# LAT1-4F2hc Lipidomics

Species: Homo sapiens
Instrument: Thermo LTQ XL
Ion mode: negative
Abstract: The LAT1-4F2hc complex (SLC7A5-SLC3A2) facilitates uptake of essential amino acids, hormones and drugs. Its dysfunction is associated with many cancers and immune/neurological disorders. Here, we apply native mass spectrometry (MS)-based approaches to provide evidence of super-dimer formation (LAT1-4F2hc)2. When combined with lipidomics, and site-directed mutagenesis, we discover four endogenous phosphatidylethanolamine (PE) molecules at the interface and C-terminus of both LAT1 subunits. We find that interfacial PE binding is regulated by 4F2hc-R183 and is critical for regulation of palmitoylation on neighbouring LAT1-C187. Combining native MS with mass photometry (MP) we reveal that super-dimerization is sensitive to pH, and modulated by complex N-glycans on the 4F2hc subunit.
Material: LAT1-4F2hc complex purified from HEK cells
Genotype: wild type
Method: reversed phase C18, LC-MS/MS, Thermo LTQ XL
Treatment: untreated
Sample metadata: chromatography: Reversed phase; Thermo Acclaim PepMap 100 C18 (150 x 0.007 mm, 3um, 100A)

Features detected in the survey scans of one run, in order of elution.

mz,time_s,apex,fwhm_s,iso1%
589.072,315,1.3e4,6,-
442.478,322,4.6e3,5,-
589.039,329,1.3e4,13,-
588.833,331,2.3e4,15,-
589.021,338,1.3e4,4,-
588.813,339,2.0e4,4,-
588.593,342,9.9e3,6,-
588.798,345,2.2e4,6,-
410.108,360,5.4e3,9,-
588.573,371,1.1e4,43,-
588.780,375,2.5e4,40,-
442.465,381,4.9e3,5,-
588.994,392,1.1e4,12,-
485.135,398,8.1e3,38,-
651.328,423,2.0e4,53,-
852.374,432,3.3e4,44,-
508.663,432,3.1e4,64,-
825.392,432,1.7e4,64,-
897.502,440,4.8e4,58,-
992.599,440,3.9e4,52,-
541.764,440,3.3e4,44,-
990.602,440,3.1e4,44,-
543.761,440,3.0e4,86,-
601.720,440,2.4e4,114,-
545.758,440,2.0e4,35,-
1069.380,440,1.9e4,52,-
657.681,440,1.7e4,95,-
599.723,440,1.4e4,76,-
663.672,440,1.3e4,67,-
998.592,440,1.3e4,67,-
533.605,440,1.3e4,58,-
844.961,440,1.1e4,35,-
1065.390,440,9.8e3,67,-
690.284,449,2.1e4,44,-
669.089,449,1.3e4,76,-
795.415,449,1.2e4,67,-
559.244,449,1.2e4,59,-
764.438,458,8.8e3,67,-
532.606,467,1.4e4,59,-
651.517,467,1.3e4,105,-
1187.961,467,8.8e3,59,-
735.460,475,1.4e4,76,-
804.448,499,1.0e4,55,-
442.996,518,7.2e3,80,-
1495.335,527,2.5e4,84,-
938.028,527,1.9e4,74,90
1610.255,527,1.7e4,65,-
1084.923,527,1.7e4,65,68
852.091,527,1.2e4,65,-
1057.944,527,1.2e4,65,-
1083.921,527,9.0e3,65,-
1378.423,536,3.3e4,84,42
969.004,536,3.0e4,74,-
1254.299,536,2.1e4,55,-
910.048,536,2.1e4,74,73
1437.379,536,1.9e4,84,-
851.091,536,1.8e4,74,55
968.508,536,1.5e4,74,-
1547.305,536,1.4e4,65,79
1554.296,536,1.3e4,65,-
1188.906,536,1.1e4,47,-
1549.299,546,3.5e4,84,73
821.113,546,1.5e4,74,-
1256.371,546,1.4e4,46,-
937.030,546,1.3e4,56,-
1667.215,546,1.0e4,55,-
1612.249,546,9.8e3,55,-
1431.383,555,4.2e4,84,63
1551.295,555,4.2e4,84,73
1404.905,555,1.6e4,65,122
1607.256,555,1.6e4,65,103
982.537,555,1.5e4,65,71
1433.881,555,1.4e4,65,-
1143.855,555,1.1e4,46,-
1150.195,555,8.6e3,46,-
435.221,564,3.3e4,74,-
1489.343,564,2.7e4,84,97
566.257,564,2.5e4,74,-
970.004,564,2.0e4,65,-
909.051,564,2.0e4,74,-
939.026,564,1.9e4,74,72
822.613,564,1.6e4,65,85
967.007,564,1.5e4,74,107
1142.730,564,1.5e4,46,-
1056.942,564,1.5e4,65,-
966.009,564,1.2e4,65,-
1025.965,564,1.1e4,47,-
1669.210,564,9.3e3,65,-
1194.581,573,4.8e4,90,-
925.478,573,2.7e4,74,56
1192.601,573,2.6e4,46,102
1042.514,573,2.3e4,84,47
1144.722,573,2.3e4,83,-
1209.603,573,1.8e4,46,-
580.309,573,1.8e4,55,-
1463.361,573,1.6e4,46,103
851.457,573,1.5e4,65,89
970.504,573,7.9e3,74,-
1258.582,582,5.0e4,107,64
1436.381,582,3.9e4,93,-
1146.455,582,3.2e4,91,-
1144.585,582,2.5e4,83,-
1143.788,582,2.3e4,46,-
1147.387,582,2.0e4,56,-
1261.660,582,1.8e4,74,-
432.212,582,1.0e4,125,-
1385.449,592,3.2e4,79,-
1348.472,601,3.6e4,79,-
840.487,601,2.7e4,91,-
1292.508,609,4.2e4,42,-
1199.750,609,4.1e4,51,-
1169.284,609,4.0e4,51,94
1145.518,609,4.0e4,107,-
1280.484,609,3.8e4,42,-
1245.631,609,3.6e4,79,-
1201.429,609,3.3e4,79,-
1268.626,609,2.7e4,35,-
1217.892,609,2.7e4,62,-
1266.445,609,2.7e4,44,-
1263.512,609,2.6e4,72,-
1111.038,609,2.6e4,44,-
1234.029,618,5.3e4,116,-
1234.079,618,5.1e4,42,-
1199.388,618,4.6e4,79,-
1132.994,618,4.4e4,125,-
1241.356,618,4.4e4,98,-
1240.580,618,4.2e4,79,-
1169.320,618,3.8e4,88,-
1206.530,618,3.8e4,34,-
1246.691,618,3.5e4,33,-
547.264,618,3.4e4,70,-
1284.400,618,3.3e4,70,-
1134.787,618,2.8e4,51,-
1064.899,626,4.4e4,51,-
1131.943,626,4.0e4,115,-
1315.718,626,3.7e4,61,-
545.029,626,3.0e4,52,-
1156.928,626,2.6e4,42,-
1358.971,634,4.6e4,70,-
1200.437,634,4.6e4,98,-
1284.460,634,4.0e4,97,-
1316.860,634,3.9e4,98,-
1236.414,634,3.8e4,79,-
1404.458,634,3.5e4,61,-
1132.811,643,5.0e4,80,-
1283.292,643,4.8e4,107,-
1320.415,643,4.8e4,79,-
1278.771,643,4.6e4,98,-
1099.913,643,4.5e4,45,-
1035.584,643,4.2e4,61,-
1199.732,643,4.0e4,88,-
1123.750,643,3.9e4,37,-
1279.483,643,3.8e4,88,-
1036.423,643,3.8e4,61,-
1383.448,643,3.7e4,88,-
1863.773,643,3.7e4,51,-
1362.596,643,3.4e4,70,-
1218.914,643,3.4e4,88,-
617.259,643,3.0e4,61,-
1098.995,653,4.5e4,73,-
1322.626,653,4.4e4,115,-
1845.289,653,4.4e4,53,-
1871.775,653,4.1e4,52,-
1132.903,653,4.0e4,115,94
1811.313,653,3.8e4,82,139
1235.179,653,3.7e4,79,-
1851.790,653,3.5e4,52,147
1316.805,662,5.0e4,107,-
1318.035,662,4.1e4,54,-
1200.416,662,4.1e4,88,-
1316.984,662,3.8e4,45,-
1361.562,662,3.5e4,37,-
1245.681,662,3.5e4,65,-
1194.525,662,3.4e4,135,-
1803.819,671,5.1e4,141,199
1099.956,671,4.9e4,99,-
1092.803,671,4.8e4,74,-
1321.478,671,4.8e4,115,-
1277.885,671,4.8e4,46,-
1161.770,671,4.7e4,89,-
1067.544,671,4.5e4,55,-
1202.744,671,4.4e4,88,-
1062.368,671,3.8e4,55,-
1322.687,671,3.7e4,65,-
1851.289,671,3.6e4,82,143
1064.030,671,3.4e4,64,-
1320.327,680,5.1e4,74,-
1034.739,680,4.9e4,56,-
1827.801,680,4.7e4,107,-
1209.599,680,4.7e4,87,-
1126.381,680,4.5e4,88,-
1242.573,680,4.5e4,82,-
1169.512,680,4.3e4,55,-
1033.898,680,4.2e4,55,-
1064.948,680,4.1e4,99,-
1840.295,680,3.9e4,89,122
1195.376,689,5.2e4,79,-
1308.474,689,5.1e4,149,-
1093.758,689,5.0e4,61,-
1066.621,689,4.9e4,46,-
